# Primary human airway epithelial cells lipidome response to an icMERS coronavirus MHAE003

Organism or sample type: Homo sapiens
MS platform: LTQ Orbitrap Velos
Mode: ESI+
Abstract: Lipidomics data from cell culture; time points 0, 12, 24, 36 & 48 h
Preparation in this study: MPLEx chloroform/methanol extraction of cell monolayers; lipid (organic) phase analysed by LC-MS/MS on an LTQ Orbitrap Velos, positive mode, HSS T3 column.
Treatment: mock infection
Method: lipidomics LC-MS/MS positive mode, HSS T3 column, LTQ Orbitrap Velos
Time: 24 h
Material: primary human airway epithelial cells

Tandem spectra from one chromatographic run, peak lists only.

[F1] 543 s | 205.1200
135.1201:1.00 | 149.1775:0.68 | 175.2122:0.12 | 147.1262:0.12 | 107.1086:0.09 | 159.2067:0.08 | 178.0905:0.06 | 148.0350:0.04 | 150.0316:0.04 | 136.0342:0.04 | 175.8407:0.04 | 109.8718:0.03 | 136.9062:0.03 | 133.1683:0.03 | 119.0607:0.03

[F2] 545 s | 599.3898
467.5325:1.00 | 385.4210:0.79 | 216.1942:0.61 | 416.4445:0.59 | 210.2555:0.37 | 302.3165:0.33 | 581.6129:0.17 | 224.2615:0.13 | 138.1691:0.12 | 538.5952:0.07 | 468.1663:0.07 | 567.4894:0.07 | 216.8431:0.07 | 184.2076:0.06 | 539.6577:0.06 | 541.4780:0.04 | 153.1056:0.04 | 386.3714:0.03 | 554.6199:0.03 | 525.5504:0.03 | 411.4967:0.03 | 335.3724:0.03

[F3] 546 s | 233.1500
233.1535:1.00 | 149.0597:0.31 | 135.0805:0.28 | 205.1221:0.11 | 215.1431:0.09 | 187.1115:0.07 | 205.1587:0.05 | 191.1066:0.05 | 175.1116:0.04 | 177.1274:0.04 | 159.1169:0.04 | 149.0962:0.04 | 177.0909:0.03 | 161.0960:0.03 | 189.1272:0.03 | 215.1064:0.02 | 147.0805:0.02 | 163.1115:0.02 | 107.0493:0.02 | 159.0806:0.02 | 163.0755:0.02 | 205.0856:0.02

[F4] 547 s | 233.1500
215.2458:1.00 | 135.0933:0.45 | 205.2348:0.33 | 149.1502:0.32 | 177.1970:0.26 | 191.1692:0.26 | 163.1592:0.14 | 187.2170:0.11 | 161.1234:0.10 | 189.2165:0.08 | 173.1713:0.07 | 159.1850:0.06 | 111.1048:0.04 | 147.1782:0.04 | 201.2183:0.03 | 190.2454:0.02

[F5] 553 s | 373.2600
355.3280:1.00 | 356.3283:0.95 | 317.3170:0.61 | 233.2589:0.10 | 255.2738:0.09 | 271.2702:0.09 | 329.2316:0.08 | 357.1830:0.08 | 359.3799:0.06 | 297.2759:0.06 | 149.0543:0.06 | 313.3372:0.06 | 135.1750:0.05 | 337.3709:0.05 | 354.3116:0.05 | 185.1905:0.04 | 314.2807:0.04 | 301.2897:0.04 | 139.0916:0.04 | 341.1355:0.03 | 326.2708:0.03 | 279.3360:0.03

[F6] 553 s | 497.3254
410.2209:1.00 | 116.1069:0.15 | 123.0808:0.08 | 119.0492:0.06 | 440.2049:0.05 | 384.2715:0.05 | 140.1425:0.04 | 437.3292:0.04 | 106.9147:0.04 | 149.0590:0.04 | 95.0862:0.04 | 123.1166:0.04 | 379.2789:0.04 | 361.1649:0.04 | 226.1771:0.03 | 189.1893:0.03 | 120.0817:0.03 | 177.0924:0.03 | 484.1618:0.03 | 175.0314:0.03 | 221.8707:0.03 | 179.1443:0.03

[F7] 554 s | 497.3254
410.3790:1.00 | 479.4490:0.61 | 437.4019:0.35 | 480.4982:0.24 | 439.4643:0.24 | 452.5467:0.19 | 465.3912:0.16 | 365.3969:0.11 | 411.3357:0.11 | 451.5172:0.09 | 434.4983:0.08 | 440.4768:0.08 | 461.4915:0.08 | 421.4474:0.07 | 423.6902:0.06 | 469.4996:0.06 | 381.3447:0.06 | 361.3796:0.05 | 488.7292:0.05 | 412.3392:0.05 | 467.5033:0.05 | 265.3321:0.05

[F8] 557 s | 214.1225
158.1870:1.00 | 128.1728:0.21 | 158.8326:0.20 | 156.9490:0.19 | 182.0608:0.16 | 169.2143:0.15 | 140.1675:0.14 | 143.8404:0.11 | 149.8659:0.09 | 109.1118:0.08 | 135.0198:0.08 | 173.1848:0.07 | 171.1827:0.06 | 141.0378:0.05 | 126.1208:0.04 | 183.1946:0.04

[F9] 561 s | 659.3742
641.7693:1.00 | 547.5800:0.85 | 627.5175:0.71 | 599.4217:0.68 | 546.5847:0.45 | 641.0298:0.36 | 601.5941:0.34 | 623.5770:0.25 | 585.5395:0.23 | 520.6091:0.22 | 631.7934:0.22 | 511.5329:0.22 | 393.3330:0.21 | 529.4957:0.20 | 603.6628:0.19 | 527.5052:0.19 | 642.7304:0.18 | 519.4988:0.16 | 409.3210:0.16 | 568.8610:0.16 | 467.3692:0.15 | 543.5458:0.14

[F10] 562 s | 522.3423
477.3343:1.00 | 209.1453:0.42 | 504.4899:0.29 | 505.3423:0.16 | 464.4044:0.11 | 503.7828:0.09 | 410.4573:0.08 | 459.4595:0.07 | 435.4958:0.06 | 462.3785:0.05 | 490.2095:0.05 | 446.4218:0.04 | 434.5000:0.04 | 486.4623:0.04 | 487.4078:0.04 | 408.7005:0.03 | 463.4591:0.03 | 478.4658:0.03 | 445.3072:0.02 | 210.0912:0.02 | 309.3380:0.02 | 485.5392:0.02

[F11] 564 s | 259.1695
149.0597:1.00 | 217.1586:0.66 | 203.1067:0.62 | 215.1431:0.59 | 135.0805:0.51 | 201.1273:0.49 | 189.1274:0.42 | 241.1586:0.40 | 189.0910:0.30 | 137.0961:0.30 | 95.0857:0.25 | 217.1221:0.24 | 93.0700:0.19 | 231.1743:0.18 | 175.0756:0.18 | 231.1376:0.18 | 161.0960:0.18 | 213.1272:0.18 | 187.1117:0.18 | 175.1116:0.17 | 203.1430:0.16 | 173.0961:0.15

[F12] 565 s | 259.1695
217.2409:1.00 | 137.1294:0.94 | 241.2783:0.91 | 215.2292:0.89 | 203.1949:0.46 | 201.2039:0.35 | 149.1311:0.27 | 231.2590:0.22 | 165.1595:0.19 | 189.2054:0.19 | 185.2161:0.18 | 135.1732:0.11 | 242.2221:0.10 | 199.2543:0.10 | 216.0938:0.07 | 218.2351:0.05 | 161.1124:0.04 | 227.2588:0.04 | 162.1889:0.04 | 202.1821:0.03 | 173.1873:0.03 | 109.0983:0.03

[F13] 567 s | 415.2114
119.1040:1.00 | 120.0662:0.28 | 295.1663:0.24 | 296.1830:0.16 | 371.3075:0.13 | 398.3452:0.08 | 127.0376:0.07 | 353.3038:0.07 | 277.1768:0.07 | 397.3937:0.06 | 332.2933:0.05 | 399.2889:0.05 | 133.0576:0.05 | 278.2505:0.04 | 247.0846:0.04 | 299.3241:0.03 | 91.0811:0.03 | 279.1969:0.02 | 370.3818:0.02 | 297.2523:0.02

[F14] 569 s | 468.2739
450.4014:1.00 | 423.4807:0.41 | 405.4442:0.37 | 449.4856:0.36 | 451.4307:0.33 | 410.4421:0.25 | 422.3938:0.15 | 408.4778:0.14 | 335.3318:0.13 | 421.7495:0.10 | 393.4026:0.10 | 433.3951:0.10 | 384.3841:0.10 | 435.4851:0.10 | 411.4001:0.09 | 409.4408:0.09 | 407.4296:0.09 | 333.2782:0.08 | 338.3620:0.08 | 255.2325:0.08 | 394.4494:0.07 | 395.4179:0.07

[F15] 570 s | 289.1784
289.1770:1.00 | 149.0597:0.41 | 271.1690:0.11 | 271.1327:0.10 | 189.0909:0.09 | 259.1667:0.08 | 229.1582:0.07 | 243.1743:0.07 | 135.0804:0.06 | 231.1381:0.05 | 125.0963:0.04 | 151.1117:0.04 | 187.1114:0.04 | 271.2043:0.04 | 109.1012:0.04 | 243.1378:0.04 | 121.1012:0.04 | 215.1433:0.04 | 167.1068:0.04 | 177.1274:0.03 | 137.0962:0.03 | 201.1276:0.03

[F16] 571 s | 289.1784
271.2909:1.00 | 149.1559:0.18 | 261.2388:0.16 | 233.2246:0.11 | 243.3008:0.10 | 272.2409:0.10 | 247.2368:0.08 | 253.3118:0.07 | 215.2642:0.06 | 189.2405:0.06 | 167.1869:0.06 | 217.2096:0.05 | 205.2538:0.05 | 219.2550:0.05 | 201.1736:0.04 | 187.1889:0.04 | 177.0882:0.03 | 203.1750:0.03 | 135.0610:0.03 | 262.1781:0.03 | 232.2256:0.02

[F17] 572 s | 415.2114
119.1143:1.00 | 295.2007:0.33 | 397.3779:0.17 | 369.3059:0.07 | 277.1411:0.07 | 396.3181:0.07 | 299.2587:0.06 | 133.0706:0.06 | 127.0619:0.06 | 355.3115:0.05 | 247.1402:0.04 | 279.2113:0.04 | 383.3427:0.04 | 351.4013:0.03 | 91.0741:0.03 | 398.3564:0.03 | 370.3216:0.03 | 352.4239:0.03 | 379.3697:0.02 | 313.3316:0.02

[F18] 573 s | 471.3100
371.4072:1.00 | 331.2937:0.17 | 424.4549:0.17 | 426.3719:0.13 | 453.4495:0.08 | 302.2865:0.07 | 415.4035:0.06 | 441.4121:0.04 | 411.4636:0.03 | 184.2258:0.03 | 452.5529:0.03 | 454.3971:0.03 | 425.3856:0.02 | 385.2905:0.02 | 413.4536:0.02 | 408.4853:0.02

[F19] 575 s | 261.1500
243.1973:1.00 | 215.2569:0.24 | 139.0991:0.20 | 203.2104:0.17 | 243.8022:0.12 | 233.2487:0.12 | 205.1946:0.10 | 219.2223:0.09 | 201.2261:0.09 | 217.2679:0.08 | 149.0799:0.08 | 185.1743:0.07 | 198.2161:0.06 | 189.1886:0.05 | 197.2536:0.05 | 191.1905:0.03 | 204.2323:0.03 | 135.0311:0.03 | 163.1834:0.03 | 175.1689:0.03

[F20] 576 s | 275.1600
153.1038:1.00 | 257.2216:0.63 | 219.1700:0.15 | 229.2226:0.14 | 149.1300:0.14 | 247.2372:0.12 | 215.1987:0.09 | 217.2220:0.08 | 233.2163:0.08 | 231.2911:0.06 | 258.1796:0.06 | 205.1060:0.05 | 201.1830:0.05 | 153.8584:0.04 | 191.1698:0.04 | 239.2792:0.03 | 213.2153:0.03 | 203.1985:0.03 | 135.1711:0.03 | 175.1269:0.03 | 216.1302:0.03 | 173.2240:0.02

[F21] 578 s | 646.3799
601.4794:1.00 | 534.5798:0.23 | 529.3965:0.20 | 533.6017:0.11 | 401.3197:0.11 | 507.5186:0.07 | 583.4678:0.07 | 201.1641:0.05 | 629.6155:0.04 | 602.5746:0.04 | 506.5800:0.03 | 628.5582:0.03 | 329.3188:0.02 | 557.6410:0.02

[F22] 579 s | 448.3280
392.2988:1.00 | 430.4829:0.37 | 391.3273:0.32 | 403.4646:0.30 | 390.3681:0.23 | 432.2870:0.14 | 431.5304:0.11 | 385.4532:0.08 | 388.4038:0.07 | 416.3752:0.06 | 393.1081:0.06 | 429.4833:0.05 | 413.4686:0.04 | 402.6929:0.03 | 199.1300:0.03 | 351.4120:0.03 | 404.4760:0.03 | 360.4431:0.03 | 406.3062:0.02 | 308.3800:0.02 | 371.3734:0.02 | 346.4203:0.02

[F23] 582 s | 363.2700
345.3884:1.00 | 303.3350:0.80 | 247.1534:0.31 | 348.4214:0.20 | 331.3845:0.16 | 307.3764:0.15 | 289.3452:0.11 | 293.3664:0.09 | 149.1076:0.08 | 306.3418:0.08 | 265.2985:0.07 | 279.3369:0.07 | 290.3119:0.07 | 249.3021:0.06 | 304.2572:0.05 | 234.1565:0.05 | 210.1717:0.04 | 257.2831:0.04 | 235.2269:0.04 | 191.1863:0.03 | 309.2637:0.03

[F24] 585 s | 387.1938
332.1337:1.00 | 331.1304:0.25 | 304.1656:0.09 | 175.0151:0.09 | 276.0715:0.07 | 330.2055:0.05 | 176.0187:0.05 | 231.0773:0.04 | 232.0814:0.04 | 316.1908:0.04 | 275.0667:0.04 | 370.2179:0.02

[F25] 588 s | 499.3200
412.3311:1.00 | 481.4551:0.54 | 411.3856:0.41 | 454.4178:0.32 | 467.4600:0.22 | 441.1553:0.21 | 439.4113:0.19 | 453.3836:0.17 | 480.4405:0.16 | 490.8025:0.15 | 482.4903:0.14 | 425.4262:0.12 | 435.3842:0.11 | 443.4475:0.09 | 423.4243:0.08 | 463.5106:0.07 | 436.4795:0.05 | 379.3056:0.05 | 255.2505:0.05 | 341.3175:0.05 | 464.4843:0.05 | 398.8402:0.04

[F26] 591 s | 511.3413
412.3571:1.00 | 410.3596:0.52 | 493.3414:0.49 | 453.4626:0.46 | 466.4467:0.23 | 494.3833:0.21 | 451.4201:0.20 | 479.3519:0.13 | 411.4701:0.11 | 406.4528:0.09 | 435.3553:0.09 | 364.3525:0.09 | 397.4660:0.08 | 437.4356:0.07 | 398.4094:0.07 | 413.4413:0.06 | 399.3444:0.05 | 475.4013:0.05 | 465.5148:0.04 | 395.4072:0.04 | 467.4895:0.04 | 382.3770:0.03

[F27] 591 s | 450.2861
433.3831:1.00 | 405.4052:0.19 | 404.4598:0.05 | 387.3487:0.03 | 377.3653:0.03 | 431.4979:0.03

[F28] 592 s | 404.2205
376.2596:1.00 | 292.2020:0.28 | 386.2796:0.18 | 302.1866:0.12 | 251.1613:0.08 | 320.1946:0.05 | 154.0862:0.04 | 333.2382:0.04 | 320.1681:0.03 | 389.2401:0.02

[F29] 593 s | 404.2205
376.4438:1.00 | 386.4475:0.16 | 302.3439:0.09 | 387.4229:0.06 | 385.4460:0.04 | 341.3487:0.03 | 205.1890:0.03

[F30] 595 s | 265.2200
149.0974:1.00 | 229.2925:0.88 | 219.2744:0.85 | 123.1422:0.69 | 195.1599:0.65 | 137.1548:0.55 | 218.2119:0.54 | 127.1066:0.52 | 189.2415:0.52 | 181.2284:0.51 | 223.2540:0.42 | 153.1670:0.41 | 179.2073:0.36 | 167.1680:0.34 | 248.2955:0.27 | 159.1468:0.22 | 139.1436:0.21 | 217.2534:0.19 | 187.2305:0.15 | 121.0977:0.14 | 133.1504:0.13 | 208.2235:0.13

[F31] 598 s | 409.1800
391.3826:1.00 | 392.4442:0.34 | 390.4065:0.32 | 140.1206:0.29 | 349.3481:0.20 | 363.3643:0.13 | 306.3358:0.12 | 377.3709:0.12 | 351.3554:0.11 | 373.3966:0.10 | 307.3253:0.10 | 308.3016:0.09 | 335.3641:0.08 | 364.3019:0.07 | 336.3856:0.06 | 352.3143:0.06 | 123.1082:0.06 | 297.3599:0.06 | 309.3275:0.05 | 255.2292:0.05 | 305.3789:0.04 | 279.3159:0.04

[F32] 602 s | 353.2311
321.3439:1.00 | 269.2459:0.71 | 277.3369:0.71 | 307.3819:0.32 | 251.1725:0.17 | 293.3681:0.15 | 289.3580:0.11 | 336.3534:0.10 | 325.2920:0.09 | 231.2575:0.09 | 295.3353:0.09 | 221.2509:0.07 | 237.2585:0.06 | 137.1790:0.06 | 151.1931:0.05 | 308.3608:0.05 | 323.3370:0.05 | 297.3496:0.05 | 149.1225:0.05 | 195.1701:0.04 | 322.2186:0.04 | 179.1557:0.03

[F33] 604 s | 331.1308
275.1874:1.00 | 313.3339:0.48 | 175.0891:0.45 | 231.2693:0.40 | 209.2393:0.12 | 227.0825:0.09 | 247.2709:0.08 | 314.3068:0.06 | 271.3415:0.05 | 181.1245:0.04 | 289.3604:0.04 | 200.9650:0.03 | 253.3085:0.03 | 299.2297:0.02 | 322.3785:0.02 | 261.3295:0.02

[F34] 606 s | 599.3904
298.3410:1.00 | 499.4885:0.98 | 184.2212:0.60 | 216.2272:0.57 | 467.5416:0.46 | 302.3161:0.30 | 385.4263:0.24 | 554.4708:0.18 | 581.6411:0.14 | 459.5563:0.09 | 541.6158:0.07 | 217.0822:0.06 | 299.2541:0.05 | 500.3154:0.05 | 567.5971:0.05 | 184.9412:0.04 | 367.4015:0.03 | 498.7224:0.03 | 376.4579:0.03 | 469.3319:0.02 | 512.5834:0.02 | 543.5745:0.02

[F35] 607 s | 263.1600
141.1152:1.00 | 245.2819:0.81 | 149.1381:0.18 | 246.0560:0.14 | 244.3035:0.12 | 132.1669:0.09 | 207.2330:0.07 | 233.2960:0.07 | 235.2526:0.07 | 203.2590:0.06 | 123.1429:0.06 | 179.1754:0.06 | 205.2346:0.05 | 175.2076:0.04 | 193.2346:0.04 | 187.1612:0.03 | 206.0268:0.03 | 167.1493:0.03 | 234.2904:0.03 | 177.2128:0.03 | 165.1638:0.02

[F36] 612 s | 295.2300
149.1707:1.00 | 239.2477:0.27 | 237.2983:0.20 | 238.2885:0.15 | 177.1902:0.13 | 149.8346:0.11 | 249.3118:0.10 | 123.1602:0.07 | 163.1921:0.07 | 209.2325:0.07 | 193.1835:0.05 | 211.2103:0.05 | 179.2198:0.04 | 153.1111:0.04 | 265.3295:0.03 | 189.2118:0.03 | 183.2340:0.03 | 169.1513:0.03 | 225.1455:0.03

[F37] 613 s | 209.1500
191.1999:1.00 | 153.1240:0.17 | 151.1455:0.13 | 149.1452:0.11 | 167.1764:0.11 | 139.0397:0.09 | 152.1191:0.07 | 135.1627:0.06 | 192.1862:0.05 | 121.1533:0.05 | 137.1697:0.04 | 113.1414:0.04 | 173.2224:0.03 | 95.1042:0.03 | 125.0886:0.02

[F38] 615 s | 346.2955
329.3710:1.00 | 231.2945:0.46 | 204.2481:0.39 | 299.3532:0.34 | 316.3802:0.17 | 286.3300:0.17 | 149.1305:0.12 | 318.3417:0.12 | 216.1697:0.10 | 244.7887:0.09 | 310.3405:0.08 | 205.2050:0.08 | 220.1623:0.08 | 125.1517:0.08

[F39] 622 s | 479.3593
392.2545:1.00 | 308.1971:0.60 | 423.1343:0.39 | 374.2437:0.38 | 193.0625:0.26 | 163.0515:0.15 | 179.0470:0.13 | 447.1699:0.04 | 367.0700:0.04 | 106.9125:0.03 | 166.9715:0.02 | 133.0485:0.02 | 364.9857:0.02 | 291.1335:0.02 | 372.7251:0.02 | 353.3025:0.02 | 249.0475:0.02

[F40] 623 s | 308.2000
308.1970:1.00 | 207.1126:0.52 | 224.1393:0.32 | 102.0915:0.04 | 290.1863:0.03 | 291.1703:0.02 | 225.1233:0.02

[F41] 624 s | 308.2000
207.1556:1.00 | 224.1917:0.47 | 291.2669:0.16 | 290.2811:0.12 | 225.1674:0.11 | 207.9759:0.05

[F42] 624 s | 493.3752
392.4513:1.00 | 380.4221:0.51 | 393.4376:0.34 | 381.4417:0.34 | 394.4306:0.11 | 475.5421:0.07 | 435.4952:0.04 | 391.6534:0.03 | 448.5348:0.02

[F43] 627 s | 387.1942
331.1304:1.00 | 387.1930:0.11 | 175.0154:0.11 | 275.0678:0.09 | 231.0779:0.08 | 101.0598:0.02

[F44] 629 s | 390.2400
306.3170:1.00 | 307.2677:0.19 | 372.3823:0.17 | 289.3107:0.12 | 333.2895:0.08 | 288.3274:0.05 | 362.3828:0.05 | 334.2541:0.04 | 223.2032:0.04 | 332.3363:0.03

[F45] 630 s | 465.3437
392.2544:1.00 | 308.1969:0.67 | 374.2437:0.42 | 465.3441:0.02

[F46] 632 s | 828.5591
741.7899:1.00 | 643.8063:0.55 | 810.7343:0.44 | 811.7080:0.40 | 224.0836:0.24 | 783.7014:0.20 | 796.6010:0.19 | 761.5315:0.18 | 740.9957:0.16 | 546.3684:0.14 | 817.6411:0.12 | 765.8945:0.11 | 752.8960:0.10 | 437.5183:0.09 | 786.4967:0.09 | 784.8940:0.09 | 436.4803:0.09 | 731.1899:0.08 | 599.6374:0.08 | 603.4462:0.07 | 358.2839:0.07 | 765.0073:0.07

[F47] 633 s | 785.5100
392.3172:1.00 | 394.4525:0.96 | 777.4467:0.83 | 393.3453:0.80 | 767.8202:0.66 | 769.0072:0.57 | 399.2438:0.35 | 687.7196:0.26 | 199.2567:0.26 | 749.5122:0.25 | 722.7196:0.24 | 753.6069:0.23 | 600.7850:0.23 | 727.4071:0.22 | 701.3712:0.22 | 684.6581:0.20 | 725.9025:0.18 | 673.8673:0.18 | 207.9856:0.18 | 375.3507:0.17 | 635.7552:0.17 | 767.0764:0.14

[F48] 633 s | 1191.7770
934.5105:1.00 | 1173.7867:1.00 | 1104.8821:0.95 | 655.3695:0.93 | 673.3986:0.70 | 843.8103:0.68 | 1129.1063:0.68 | 1100.6814:0.64 | 1020.1637:0.64 | 931.8969:0.63 | 1148.3865:0.54 | 347.3118:0.44 | 1119.6488:0.39 | 357.2470:0.35 | 412.4308:0.24 | 834.7943:0.24 | 1095.2257:0.22 | 421.2006:0.22 | 685.3221:0.18 | 803.8173:0.14 | 674.8842:0.14 | 939.9248:0.14

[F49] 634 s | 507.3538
116.1070:1.00 | 308.1967:0.56 | 374.2434:0.20 | 392.2540:0.13 | 116.1433:0.10 | 99.0804:0.04 | 207.1124:0.04

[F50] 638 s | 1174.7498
1157.0293:1.00 | 1166.2911:0.51 | 1143.6937:0.44 | 1042.6626:0.40 | 1088.1088:0.40 | 885.6499:0.34 | 923.6329:0.28 | 890.4716:0.22 | 459.3075:0.22 | 1115.6915:0.14 | 870.8275:0.13 | 1089.9824:0.13 | 905.7751:0.12 | 700.6003:0.11 | 377.3962:0.10 | 640.8831:0.09 | 1130.5469:0.09 | 920.8212:0.06 | 783.2029:0.05

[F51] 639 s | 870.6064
685.8910:1.00 | 803.8262:0.27 | 852.8162:0.19 | 838.7593:0.12 | 853.7141:0.12 | 785.9261:0.09 | 783.9177:0.06 | 479.5318:0.06 | 483.3167:0.05 | 626.4410:0.05 | 812.8082:0.04 | 687.2675:0.04 | 750.7201:0.04 | 703.5463:0.04 | 810.7900:0.04 | 461.5370:0.04 | 770.6747:0.04 | 697.6659:0.04 | 771.6548:0.04 | 854.5029:0.04 | 585.5319:0.03 | 769.6879:0.03

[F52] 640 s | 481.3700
393.3470:1.00 | 394.3880:0.33 | 392.3255:0.21 | 463.3403:0.08 | 462.5319:0.04 | 421.2806:0.03 | 435.3413:0.03

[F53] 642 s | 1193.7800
1107.2505:1.00 | 1043.8174:0.69 | 1175.5309:0.59 | 1162.0461:0.56 | 1035.7501:0.53 | 1028.2162:0.49 | 590.0967:0.48 | 868.5857:0.41 | 1162.9725:0.40 | 1149.8746:0.38 | 1057.1415:0.37 | 1122.4854:0.35 | 1013.8871:0.30 | 1133.8584:0.29 | 1158.8788:0.28 | 1090.6754:0.27 | 947.7649:0.26 | 1130.9750:0.25 | 1176.9192:0.24 | 1155.9071:0.24 | 985.7048:0.21 | 555.8495:0.21

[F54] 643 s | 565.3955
392.3583:1.00 | 547.5126:0.60 | 174.1435:0.25 | 156.1737:0.12 | 393.2590:0.03

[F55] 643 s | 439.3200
394.2599:1.00 | 310.2029:0.98 | 309.2001:0.76 | 376.2502:0.75 | 308.1950:0.21 | 393.2558:0.20 | 327.0783:0.14 | 383.1394:0.12 | 375.2458:0.11 | 149.0598:0.07 | 208.2490:0.05 | 140.1435:0.04 | 179.1021:0.04 | 170.8116:0.04 | 263.8793:0.04 | 268.2358:0.04 | 267.2809:0.04 | 275.9681:0.04 | 117.1459:0.03

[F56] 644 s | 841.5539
823.9016:1.00 | 656.8292:0.84 | 450.3910:0.64 | 824.7806:0.59 | 809.9359:0.53 | 743.8958:0.46 | 669.7031:0.31 | 755.0725:0.27 | 634.0982:0.20 | 764.6053:0.19 | 797.5867:0.17 | 729.9946:0.17 | 814.8705:0.17 | 558.4917:0.17 | 568.5784:0.16 | 719.2928:0.16 | 655.8733:0.16 | 783.8159:0.16 | 683.6327:0.16 | 269.2399:0.16 | 806.8588:0.15 | 749.6434:0.14

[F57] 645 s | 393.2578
310.2027:1.00 | 376.2498:0.61 | 309.1999:0.52 | 308.1966:0.17 | 281.1960:0.05 | 374.2424:0.04 | 208.1156:0.02 | 207.1141:0.02 | 393.2602:0.02

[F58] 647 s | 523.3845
132.0882:1.00 | 505.3380:0.55 | 465.5100:0.25 | 392.3482:0.22 | 436.4796:0.18 | 463.4713:0.17 | 449.4909:0.12 | 393.2852:0.11 | 506.3162:0.11 | 491.4290:0.10 | 478.4910:0.06 | 411.4179:0.05 | 435.4605:0.05 | 410.4885:0.05 | 394.4448:0.05 | 253.2819:0.05 | 421.5024:0.04 | 447.4786:0.04 | 487.4264:0.04 | 448.7960:0.03 | 460.4095:0.03 | 347.3489:0.03

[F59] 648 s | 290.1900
272.2685:1.00 | 271.2683:0.89 | 234.2186:0.75 | 273.2453:0.23 | 207.1888:0.14 | 171.1460:0.13 | 149.1359:0.08 | 262.2778:0.07 | 227.2073:0.05 | 230.1764:0.04 | 219.2294:0.03 | 246.2804:0.03 | 205.2237:0.03 | 232.2709:0.03 | 203.2173:0.03 | 235.0490:0.03 | 257.2878:0.03 | 191.2065:0.02 | 202.2385:0.02 | 135.1418:0.02

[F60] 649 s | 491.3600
392.2545:1.00 | 100.1123:0.44 | 308.1972:0.21 | 374.2441:0.19

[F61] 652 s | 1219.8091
1135.4806:1.00 | 1175.7983:0.54 | 1202.0015:0.45 | 842.9457:0.39 | 1123.8577:0.34 | 860.7175:0.28 | 1133.5983:0.28 | 1184.1305:0.26 | 979.9814:0.25 | 941.7245:0.19 | 356.2710:0.16 | 431.4817:0.15 | 355.1082:0.15 | 915.9017:0.13 | 893.9105:0.12 | 413.3141:0.11 | 576.0088:0.10 | 382.7001:0.08 | 770.4374:0.07 | 1017.4706:0.07 | 1006.4674:0.07 | 1209.4926:0.06

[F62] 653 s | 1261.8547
1175.1296:1.00 | 1218.0807:0.54 | 1177.0002:0.41 | 1172.8271:0.35 | 979.8179:0.33 | 977.9553:0.33 | 1230.8202:0.27 | 1235.0863:0.22 | 833.5706:0.22 | 1117.6541:0.18 | 1226.6991:0.18 | 1199.2543:0.12 | 1090.8961:0.12 | 1008.8579:0.11 | 1245.1592:0.11 | 872.8074:0.10 | 875.8760:0.08 | 303.0143:0.07 | 1255.3417:0.06 | 766.1504:0.05 | 1179.6035:0.04

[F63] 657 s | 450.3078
392.2531:1.00 | 308.1962:0.64 | 374.2440:0.28 | 450.3104:0.11 | 345.6703:0.05 | 303.1464:0.04 | 320.7625:0.04 | 410.8627:0.04
